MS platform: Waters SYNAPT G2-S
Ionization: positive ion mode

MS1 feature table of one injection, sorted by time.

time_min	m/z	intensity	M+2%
5.10	518.070	9.5e2	-
5.10	214.987	6.8e2	-
5.10	400.033	5.5e2	-
5.10	465.173	4.8e2	-
5.10	179.918	4.5e2	-
5.10	437.212	3.8e2	-
5.10	185.133	2.8e2	-
5.16	385.147	2.5e3	-
5.16	427.157	9.5e2	-
5.16	219.176	5.2e2	-
5.16	116.975	4.0e2	-
5.16	103.956	3.6e2	-
5.16	101.941	2.8e2	-
5.24	431.187	1.7e3	-
5.24	218.928	1.1e3	-
5.24	159.957	1.0e3	-
5.24	136.931	1.0e3	-
5.24	223.907	7.9e2	-
5.24	209.940	6.5e2	-
5.24	156.043	4.0e2	-
5.24	213.923	3.1e2	-
5.30	383.132	2.2e3	-
5.30	268.911	1.7e3	-
5.30	453.164	9.8e2	-
5.30	236.940	7.5e2	-
5.30	167.918	7.5e2	-
5.30	237.935	6.3e2	-
5.30	191.941	6.2e2	-
5.30	192.949	5.2e2	-
5.30	131.951	5.1e2	-
5.30	307.861	4.0e2	-
5.30	214.918	3.9e2	-
5.30	309.937	3.8e2	-
5.30	454.197	3.1e2	-
5.30	201.888	2.2e2	-
5.35	303.170	2.7e3	-
5.35	233.079	1.5e3	-
5.35	151.923	1.1e3	-
5.35	207.101	1.0e3	-
5.35	250.899	7.9e2	-
5.35	209.928	5.5e2	-
5.35	333.098	4.5e2	-
5.35	193.917	3.2e2	-
5.35	122.027	3.1e2	-
5.35	137.965	2.7e2	-
5.43	235.170	1.4e3	-
5.43	217.159	1.1e3	-
5.43	208.944	9.7e2	-
5.43	130.967	8.2e2	-
5.49	407.130	2.8e3	-
5.49	158.962	8.3e2	-
5.49	316.212	6.8e2	-
5.49	331.208	4.6e2	-
5.49	145.930	4.3e2	-
5.57	123.081	2.8e3	-
5.57	115.055	1.9e3	-
5.57	112.956	8.9e2	-
5.57	287.101	7.3e2	-
5.57	173.079	6.6e2	-
5.63	425.142	2.5e3	-
5.63	217.085	1.8e3	-
5.63	144.992	9.2e2	-
5.63	245.077	9.0e2	-
5.63	138.989	4.4e2	-
5.63	317.118	3.9e2	-
5.71	341.119	1.1e3	-
5.71	399.163	1.1e3	-
5.71	429.148	1.1e3	-
5.71	273.169	5.1e2	-
5.76	180.103	2.3e3	-
5.76	345.189	1.9e3	-
5.82	223.095	1.9e3	-
5.82	177.055	1.0e3	-
5.82	373.146	9.3e2	-
5.82	427.135	7.9e2	-
5.82	317.146	7.4e2	-
5.90	409.183	1.6e3	-
5.90	211.132	8.5e2	-
5.90	414.269	7.0e2	-
5.96	423.164	1.8e3	-
5.96	341.122	9.9e2	-
5.96	255.158	7.9e2	-
5.96	171.150	6.1e2	-
6.04	411.198	2.8e3	-
6.04	187.112	2.1e3	-
6.04	469.203	2.0e3	-
6.04	467.187	1.9e3	-
6.04	125.987	1.3e3	-
6.04	488.248	1.3e3	-
6.04	425.178	1.1e3	-
6.10	203.143	2.7e3	-
6.10	471.160	1.4e3	-
6.10	415.158	1.3e3	-
6.10	469.170	1.3e3	-
6.18	107.086	2.5e3	-
6.18	118.065	2.3e3	-
6.18	385.147	2.1e3	-
6.18	175.076	1.9e3	-
6.18	471.219	1.9e3	-
6.18	177.091	1.8e3	-
